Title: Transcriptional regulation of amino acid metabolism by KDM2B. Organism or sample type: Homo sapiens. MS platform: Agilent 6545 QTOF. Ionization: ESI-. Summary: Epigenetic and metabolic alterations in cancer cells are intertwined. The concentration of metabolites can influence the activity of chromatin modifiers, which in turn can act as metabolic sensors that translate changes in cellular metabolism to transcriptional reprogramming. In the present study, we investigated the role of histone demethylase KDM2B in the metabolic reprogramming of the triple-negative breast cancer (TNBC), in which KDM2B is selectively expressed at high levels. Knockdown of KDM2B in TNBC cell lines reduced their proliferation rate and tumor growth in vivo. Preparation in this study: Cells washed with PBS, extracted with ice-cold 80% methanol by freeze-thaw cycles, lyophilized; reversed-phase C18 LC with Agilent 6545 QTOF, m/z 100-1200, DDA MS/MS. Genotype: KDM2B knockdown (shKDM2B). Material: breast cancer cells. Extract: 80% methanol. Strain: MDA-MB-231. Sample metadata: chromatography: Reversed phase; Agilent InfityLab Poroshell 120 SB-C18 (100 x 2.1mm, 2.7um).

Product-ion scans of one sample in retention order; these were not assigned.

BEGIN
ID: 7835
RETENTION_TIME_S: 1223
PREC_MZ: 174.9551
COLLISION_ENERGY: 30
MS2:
  72.9915 <7>
  75.0074 <5>
  100.0077 <18>
  101.0035 <39>
  117.0353 <2>
  118.9650 <8>
  131.0149 <6>
  145.0284 <12>
  146.0257 <23>
  146.9593 <100>
  147.9647 <1>
  168.8325 <1>
END

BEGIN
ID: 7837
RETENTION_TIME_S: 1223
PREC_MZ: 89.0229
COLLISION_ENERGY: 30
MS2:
  59.0124 <9>
  60.9915 <7>
  72.1037 <8>
  89.0232 <100>
END

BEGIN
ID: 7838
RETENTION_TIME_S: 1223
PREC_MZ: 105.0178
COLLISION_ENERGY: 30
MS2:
  68.0447 <9>
  72.9916 <67>
  75.0074 <12>
  105.0177 <100>
END

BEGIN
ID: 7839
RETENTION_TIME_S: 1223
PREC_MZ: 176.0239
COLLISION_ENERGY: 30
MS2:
  72.9916 <4>
  75.0074 <5>
  78.9573 <15>
  100.0076 <30>
  101.0035 <100>
  113.0008 <2>
  117.0353 <4>
  118.9646 <7>
  130.0180 <3>
  131.0156 <8>
  132.0338 <2>
  133.0309 <4>
  145.0298 <10>
  146.0257 <57>
  146.9608 <37>
  147.9630 <2>
  158.9247 <5>
  174.0081 <7>
END

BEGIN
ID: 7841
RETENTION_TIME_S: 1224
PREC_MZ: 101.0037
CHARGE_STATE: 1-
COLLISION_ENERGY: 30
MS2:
  56.8413 <6>
  71.4645 <12>
  73.9768 <7>
  93.4617 <5>
  101.0035 <100>
END

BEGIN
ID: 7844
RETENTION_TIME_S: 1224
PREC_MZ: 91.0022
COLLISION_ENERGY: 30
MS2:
  51.6232 <66>
  72.5488 <100>
END

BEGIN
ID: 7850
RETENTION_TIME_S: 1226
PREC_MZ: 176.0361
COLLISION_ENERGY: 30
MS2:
  72.9916 <3>
  75.0068 <2>
  78.9574 <12>
  87.0244 <1>
  100.0077 <26>
  101.0035 <100>
  102.0075 <2>
  119.0140 <2>
  131.0149 <7>
  132.0338 <3>
  133.0294 <4>
  145.0301 <5>
  146.0258 <54>
  146.9606 <12>
  147.9630 <3>
  158.9243 <5>
  174.0096 <6>
  176.0344 <9>
END

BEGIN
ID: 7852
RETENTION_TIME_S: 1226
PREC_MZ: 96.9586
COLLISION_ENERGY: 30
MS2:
  78.9574 <23>
  79.9556 <5>
  96.9584 <100>
END

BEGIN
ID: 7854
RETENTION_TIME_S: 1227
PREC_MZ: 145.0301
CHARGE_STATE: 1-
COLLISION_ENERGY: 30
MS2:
  60.8927 <5>
  87.0244 <35>
  101.0036 <17>
  145.0299 <100>
END

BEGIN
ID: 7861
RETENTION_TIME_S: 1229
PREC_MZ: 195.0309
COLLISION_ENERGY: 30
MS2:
  61.0087 <5>
  75.0074 <1>
  89.0035 <12>
  92.9275 <2>
  96.9584 <2>
  104.9985 <2>
  116.9980 <6>
  119.0140 <2>
  130.9909 <4>
  134.0246 <1>
  146.0258 <1>
  158.8468 <2>
  160.8403 <100>
  162.8380 <2>
  164.0370 <2>
  190.9990 <4>
  193.0153 <5>
  195.0301 <3>
END

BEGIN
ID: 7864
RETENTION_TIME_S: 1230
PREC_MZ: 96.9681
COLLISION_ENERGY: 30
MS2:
  78.9574 <100>
  79.9557 <18>
END

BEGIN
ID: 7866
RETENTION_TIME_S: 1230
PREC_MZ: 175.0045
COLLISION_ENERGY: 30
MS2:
  72.9918 <7>
  75.0074 <6>
  87.0244 <2>
  100.0079 <26>
  101.0036 <44>
  103.9190 <2>
  105.8475 <1>
  117.0353 <4>
  118.9650 <9>
  130.0180 <3>
  130.9426 <6>
  145.0287 <17>
  146.0258 <29>
  146.9594 <100>
  160.9758 <1>
  162.8656 <1>
END

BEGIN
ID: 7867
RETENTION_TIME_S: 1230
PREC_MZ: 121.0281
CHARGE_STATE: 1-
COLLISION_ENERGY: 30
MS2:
  66.4331 <6>
  72.9768 <5>
  114.0424 <6>
  116.2182 <5>
  121.0280 <100>
END

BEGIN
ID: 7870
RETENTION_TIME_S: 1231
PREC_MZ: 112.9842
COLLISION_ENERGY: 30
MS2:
  68.9943 <100>
  91.3944 <1>
  112.9848 <5>
END

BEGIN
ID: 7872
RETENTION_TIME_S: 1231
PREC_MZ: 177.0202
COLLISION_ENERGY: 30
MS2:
  57.9968 <2>
  78.9574 <17>
  92.9938 <2>
  100.0076 <15>
  101.0035 <100>
  102.0075 <2>
  113.0008 <2>
  131.0153 <7>
  132.0338 <1>
  133.0307 <5>
  134.0260 <1>
  141.8672 <10>
  146.0257 <29>
  147.0285 <3>
  158.9246 <6>
  174.0090 <3>
  175.0038 <17>
END

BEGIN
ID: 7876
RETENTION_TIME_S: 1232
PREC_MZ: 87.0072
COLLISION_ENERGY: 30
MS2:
  72.7056 <39>
  82.2817 <41>
  87.0074 <100>
END

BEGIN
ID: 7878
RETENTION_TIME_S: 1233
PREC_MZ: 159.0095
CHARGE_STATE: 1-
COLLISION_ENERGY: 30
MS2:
  69.0122 <1>
  72.9916 <1>
  90.1030 <1>
  100.0077 <7>
  101.0037 <16>
  114.9874 <2>
  130.9823 <7>
  159.0102 <100>
END

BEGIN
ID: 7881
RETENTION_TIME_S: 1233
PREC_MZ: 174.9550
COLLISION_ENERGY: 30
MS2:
  50.9108 <2>
  72.9916 <10>
  75.0074 <5>
  100.0068 <19>
  101.0036 <43>
  117.0353 <3>
  118.9647 <8>
  130.0180 <3>
  131.0138 <8>
  145.0286 <18>
  146.0258 <24>
  146.9593 <100>
  149.9076 <2>
  160.9738 <2>
END

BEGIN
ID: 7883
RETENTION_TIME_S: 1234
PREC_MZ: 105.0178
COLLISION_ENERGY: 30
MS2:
  59.0124 <20>
  72.9917 <47>
  75.0074 <13>
  105.0178 <100>
END

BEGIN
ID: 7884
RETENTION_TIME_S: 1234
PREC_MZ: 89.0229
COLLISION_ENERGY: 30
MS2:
  54.7829 <6>
  55.6708 <5>
  57.3520 <5>
  58.4265 <5>
  60.9915 <8>
  66.3172 <5>
  71.0123 <7>
  89.0233 <100>
END

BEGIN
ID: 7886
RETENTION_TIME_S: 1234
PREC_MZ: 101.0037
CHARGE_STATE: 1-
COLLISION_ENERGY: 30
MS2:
  50.0999 <6>
  72.2159 <9>
  77.2532 <7>
  84.4083 <7>
  96.3428 <7>
  101.0036 <100>
END

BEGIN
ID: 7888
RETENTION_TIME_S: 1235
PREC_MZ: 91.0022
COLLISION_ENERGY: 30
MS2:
  55.3023 <36>
  71.4662 <100>
END

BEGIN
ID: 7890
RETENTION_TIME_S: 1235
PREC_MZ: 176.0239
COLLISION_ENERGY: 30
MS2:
  72.9916 <3>
  75.0074 <5>
  78.9573 <16>
  92.9947 <2>
  100.0076 <30>
  101.0035 <100>
  117.0353 <3>
  118.9647 <6>
  130.0194 <2>
  131.0140 <6>
  132.0338 <2>
  133.0309 <6>
  145.0284 <8>
  146.0256 <59>
  146.9607 <35>
  147.9630 <2>
  158.9247 <6>
  174.0090 <5>
END

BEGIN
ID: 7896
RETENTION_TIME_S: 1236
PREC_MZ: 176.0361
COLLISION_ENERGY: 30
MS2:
  72.9916 <3>
  75.0074 <3>
  78.9572 <14>
  92.9938 <2>
  100.0076 <27>
  101.0035 <100>
  113.0008 <1>
  120.0502 <1>
  130.0180 <1>
  131.0147 <7>
  133.0294 <6>
  145.0280 <6>
  146.0257 <60>
  146.9608 <13>
  147.9647 <2>
  158.9247 <4>
  174.0090 <6>
  176.0341 <9>
END

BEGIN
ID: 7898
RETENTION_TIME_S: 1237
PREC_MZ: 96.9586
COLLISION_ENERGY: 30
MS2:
  78.9574 <28>
  79.9556 <5>
  96.9584 <100>
END

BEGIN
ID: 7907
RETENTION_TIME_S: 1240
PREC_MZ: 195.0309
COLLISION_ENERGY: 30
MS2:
  61.0087 <3>
  75.0074 <1>
  89.0035 <7>
  92.9275 <2>
  96.9584 <2>
  116.9993 <4>
  130.9909 <4>
  147.0082 <1>
  147.8981 <1>
  148.9840 <1>
  158.8449 <2>
  160.8403 <100>
  190.9990 <3>
  193.0153 <3>
  195.0301 <2>
END

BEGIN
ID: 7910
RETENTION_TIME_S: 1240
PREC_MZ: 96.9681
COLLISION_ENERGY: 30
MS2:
  78.9574 <100>
  79.9557 <14>
END

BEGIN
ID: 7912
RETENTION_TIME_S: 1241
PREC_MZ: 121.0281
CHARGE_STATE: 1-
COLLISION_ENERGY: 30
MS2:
  53.9085 <4>
  65.1860 <4>
  71.7006 <5>
  78.8185 <4>
  115.5638 <5>
  121.0280 <100>
END

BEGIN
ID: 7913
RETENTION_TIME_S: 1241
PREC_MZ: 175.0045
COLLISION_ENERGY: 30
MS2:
  72.9918 <8>
  75.0076 <7>
  99.1266 <1>
  100.0078 <22>
  101.0036 <44>
  117.0353 <4>
  118.9647 <10>
  130.0180 <3>
  130.9426 <5>
  145.0286 <15>
  146.0257 <34>
  146.9593 <100>
  147.9630 <2>
END

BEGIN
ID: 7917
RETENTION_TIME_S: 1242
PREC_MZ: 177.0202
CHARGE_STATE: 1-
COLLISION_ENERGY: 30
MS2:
  71.9003 <2>
  75.0074 <2>
  78.9574 <15>
  92.9938 <1>
  100.0078 <12>
  101.0036 <100>
  102.0075 <2>
  113.0008 <2>
  131.0138 <7>
  133.0296 <9>
  141.8670 <8>
  146.0259 <31>
  147.0285 <2>
  158.9247 <5>
  159.8772 <2>
  174.0090 <2>
  175.0040 <15>
  177.0192 <8>
END

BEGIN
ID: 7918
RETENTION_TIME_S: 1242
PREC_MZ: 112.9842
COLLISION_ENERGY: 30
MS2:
  55.0314 <1>
  64.0674 <1>
  68.9943 <100>
  112.9849 <6>
END

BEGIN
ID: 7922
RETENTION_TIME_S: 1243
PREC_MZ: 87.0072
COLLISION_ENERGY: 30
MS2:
  55.0082 <39>
  60.2315 <28>
  65.7345 <30>
  67.6794 <36>
  87.0074 <100>
END

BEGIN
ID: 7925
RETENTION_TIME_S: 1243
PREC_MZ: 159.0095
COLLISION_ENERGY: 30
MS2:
  72.9916 <1>
  100.0079 <5>
  101.0036 <18>
  112.0610 <1>
  114.9874 <2>
  130.9829 <7>
  159.0102 <100>
END

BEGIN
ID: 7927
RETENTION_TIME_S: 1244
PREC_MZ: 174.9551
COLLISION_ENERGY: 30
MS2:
  70.0654 <1>
  72.9918 <11>
  75.0076 <7>
  100.0079 <19>
  101.0036 <46>
  117.0353 <4>
  118.8405 <2>
  118.9650 <10>
  130.0180 <3>
  131.0152 <9>
  145.0284 <17>
  146.0258 <27>
  146.9593 <100>
  160.9758 <2>
END

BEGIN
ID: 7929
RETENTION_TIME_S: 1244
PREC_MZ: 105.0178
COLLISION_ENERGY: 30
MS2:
  59.0124 <15>
  72.9915 <68>
  75.0074 <15>
  97.0626 <7>
  105.0177 <100>
END

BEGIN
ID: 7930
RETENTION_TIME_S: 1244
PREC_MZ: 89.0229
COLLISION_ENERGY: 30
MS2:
  52.5328 <4>
  57.6000 <5>
  60.9915 <9>
  67.8519 <5>
  71.2655 <9>
  89.0232 <100>
END

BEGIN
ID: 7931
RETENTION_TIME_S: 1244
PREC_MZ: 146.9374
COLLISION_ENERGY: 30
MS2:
  52.8597 <92>
  54.6976 <97>
  101.4024 <100>
END

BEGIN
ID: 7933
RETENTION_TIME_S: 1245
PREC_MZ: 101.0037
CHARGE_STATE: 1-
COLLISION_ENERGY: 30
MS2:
  61.1490 <5>
  67.0048 <6>
  72.2153 <12>
  101.0035 <100>
END

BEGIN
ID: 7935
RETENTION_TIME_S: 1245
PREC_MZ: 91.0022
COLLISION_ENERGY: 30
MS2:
  53.8170 <64>
  61.1613 <69>
  63.3254 <59>
  66.2977 <60>
  71.4634 <100>
  87.9089 <60>
END

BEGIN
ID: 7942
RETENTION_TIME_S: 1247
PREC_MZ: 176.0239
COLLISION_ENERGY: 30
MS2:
  72.9916 <4>
  75.0074 <6>
  78.9573 <12>
  87.0244 <1>
  92.9947 <2>
  100.0077 <30>
  101.0036 <100>
  117.0353 <4>
  118.9647 <5>
  130.0180 <2>
  131.0137 <7>
  132.0338 <3>
  133.0309 <6>
  145.0285 <9>
  146.0258 <57>
  146.9609 <35>
  158.9247 <5>
  174.0090 <5>
END

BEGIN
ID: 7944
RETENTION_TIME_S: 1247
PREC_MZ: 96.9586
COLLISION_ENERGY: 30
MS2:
  78.9574 <28>
  79.9557 <4>
  96.9584 <100>
END

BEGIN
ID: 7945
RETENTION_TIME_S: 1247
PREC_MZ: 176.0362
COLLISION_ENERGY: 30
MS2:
  72.9916 <2>
  75.0074 <6>
  78.9575 <15>
  92.9487 <1>
  100.0078 <22>
  101.0036 <100>
  113.0008 <2>
  117.0353 <2>
  118.9647 <2>
  131.0137 <7>
  132.0338 <1>
  133.0307 <6>
  145.0285 <6>
  146.0259 <59>
  146.9595 <13>
  158.9247 <4>
  174.0088 <5>
  176.0361 <7>
END

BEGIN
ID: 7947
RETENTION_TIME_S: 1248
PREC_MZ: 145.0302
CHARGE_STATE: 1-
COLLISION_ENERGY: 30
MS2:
  50.0344 <6>
  84.9738 <6>
  87.0244 <22>
  101.0032 <29>
  145.0301 <100>
END

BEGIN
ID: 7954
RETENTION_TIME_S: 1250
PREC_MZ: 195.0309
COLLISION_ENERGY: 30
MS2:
  61.0087 <5>
  61.9871 <1>
  74.0554 <1>
  89.0035 <10>
  92.9275 <2>
  96.9683 <1>
  116.9981 <4>
  119.0140 <1>
  130.9909 <4>
  146.0258 <2>
  147.0099 <1>
  158.8468 <1>
  160.8404 <100>
  190.9990 <3>
  193.0153 <3>
  195.0327 <2>
END

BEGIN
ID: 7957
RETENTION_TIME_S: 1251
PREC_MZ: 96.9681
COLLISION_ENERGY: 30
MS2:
  72.9774 <2>
  78.9574 <100>
  79.9557 <14>
END

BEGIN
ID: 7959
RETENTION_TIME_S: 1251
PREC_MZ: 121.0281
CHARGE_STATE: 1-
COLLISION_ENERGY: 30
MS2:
  61.8646 <5>
  71.7144 <7>
  76.6037 <4>
  121.0280 <100>
END

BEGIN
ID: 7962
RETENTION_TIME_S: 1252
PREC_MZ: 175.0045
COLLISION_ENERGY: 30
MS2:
  59.0507 <1>
  72.9916 <6>
  75.0068 <5>
  100.0068 <24>
  101.0036 <43>
  117.0353 <3>
  118.9648 <9>
  130.0180 <2>
  130.9429 <12>
  132.0338 <2>
  145.0286 <16>
  146.0259 <36>
  146.9593 <100>
  147.9630 <2>
END

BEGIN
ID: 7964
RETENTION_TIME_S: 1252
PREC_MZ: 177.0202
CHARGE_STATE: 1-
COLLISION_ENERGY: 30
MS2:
  52.9499 <1>
  78.9574 <14>
  92.9938 <2>
  100.0077 <13>
  101.0036 <100>
  102.0075 <1>
  113.0008 <3>
  130.0180 <2>
  131.0151 <5>
  133.0293 <9>
  141.8676 <9>
  146.0258 <29>
  147.0285 <1>
  147.9630 <1>
  158.9245 <5>
  174.0090 <3>
  175.0038 <18>
END

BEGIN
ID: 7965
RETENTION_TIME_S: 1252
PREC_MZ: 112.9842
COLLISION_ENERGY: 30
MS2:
  68.9943 <100>
  72.9774 <2>
  93.9858 <1>
  112.9837 <4>
END

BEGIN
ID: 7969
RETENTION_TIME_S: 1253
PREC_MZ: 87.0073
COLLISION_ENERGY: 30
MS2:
  54.2943 <42>
  56.2333 <35>
  67.8323 <33>
  70.5109 <36>
  72.7050 <34>
  78.1891 <35>
  79.8953 <35>
  87.0074 <100>
END

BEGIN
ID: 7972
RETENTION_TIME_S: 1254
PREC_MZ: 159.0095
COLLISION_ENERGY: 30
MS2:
  53.0055 <1>
  100.0076 <5>
  101.0036 <18>
  102.0075 <1>
  102.9868 <1>
  114.9874 <2>
  130.9825 <7>
  141.8672 <2>
  159.0102 <100>
END

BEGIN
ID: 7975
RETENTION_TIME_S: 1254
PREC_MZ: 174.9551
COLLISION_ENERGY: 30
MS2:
  72.9916 <11>
  75.0074 <8>
  100.0078 <18>
  101.0036 <42>
  103.9190 <2>
  117.0353 <2>
  118.9646 <8>
  130.0180 <2>
  130.9425 <13>
  145.0286 <15>
  146.0258 <24>
  146.9593 <100>
END

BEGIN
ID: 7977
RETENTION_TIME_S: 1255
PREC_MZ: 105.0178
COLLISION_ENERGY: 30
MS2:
  59.0124 <10>
  72.9916 <49>
  75.0074 <17>
  105.0178 <100>
END

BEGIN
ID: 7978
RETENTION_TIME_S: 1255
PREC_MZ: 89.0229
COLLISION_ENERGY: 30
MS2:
  59.0124 <9>
  60.9915 <11>
  64.9500 <5>
  71.0123 <5>
  72.9916 <7>
  89.0234 <100>
END

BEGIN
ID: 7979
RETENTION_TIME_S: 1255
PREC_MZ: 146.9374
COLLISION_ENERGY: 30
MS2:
  60.7097 <48>
  69.4657 <44>
  72.9780 <50>
  80.0316 <45>
  84.2702 <46>
  102.9472 <100>
END

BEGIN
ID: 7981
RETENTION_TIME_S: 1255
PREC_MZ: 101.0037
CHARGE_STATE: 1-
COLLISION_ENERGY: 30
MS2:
  57.0333 <8>
  62.1983 <6>
  72.2147 <10>
  72.7897 <6>
  80.1486 <6>
  83.7051 <6>
  101.0034 <100>
END

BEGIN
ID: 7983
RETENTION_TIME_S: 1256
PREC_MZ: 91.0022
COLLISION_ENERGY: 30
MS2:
  63.3871 <38>
  71.4645 <100>
  73.4779 <38>
  73.9087 <31>
END

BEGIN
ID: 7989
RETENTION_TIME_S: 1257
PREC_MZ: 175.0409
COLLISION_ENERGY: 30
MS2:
  72.9917 <11>
  75.0075 <7>
  87.0244 <2>
  100.0069 <29>
  101.0037 <49>
  117.0353 <2>
  118.9648 <9>
  128.0468 <1>
  130.0180 <2>
  130.9428 <15>
  132.0338 <3>
  133.9437 <1>
  145.0285 <16>
  146.0258 <44>
  146.9594 <100>
  175.0412 <88>
END

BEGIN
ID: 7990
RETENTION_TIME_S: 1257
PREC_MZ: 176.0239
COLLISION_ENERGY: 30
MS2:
  72.9916 <5>
  75.0074 <4>
  78.9574 <14>
  100.0070 <29>
  101.0037 <100>
  117.0353 <3>
  118.9647 <4>
  130.0180 <2>
  131.0139 <7>
  132.0338 <2>
  133.0307 <7>
  145.0285 <9>
  146.0259 <69>
  146.9594 <37>
  158.0259 <2>
  158.9247 <5>
  167.9661 <2>
  174.0097 <8>
END

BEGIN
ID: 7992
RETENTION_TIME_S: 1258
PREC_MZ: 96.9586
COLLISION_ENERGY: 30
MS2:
  78.9574 <34>
  79.9556 <4>
  96.9584 <100>
END
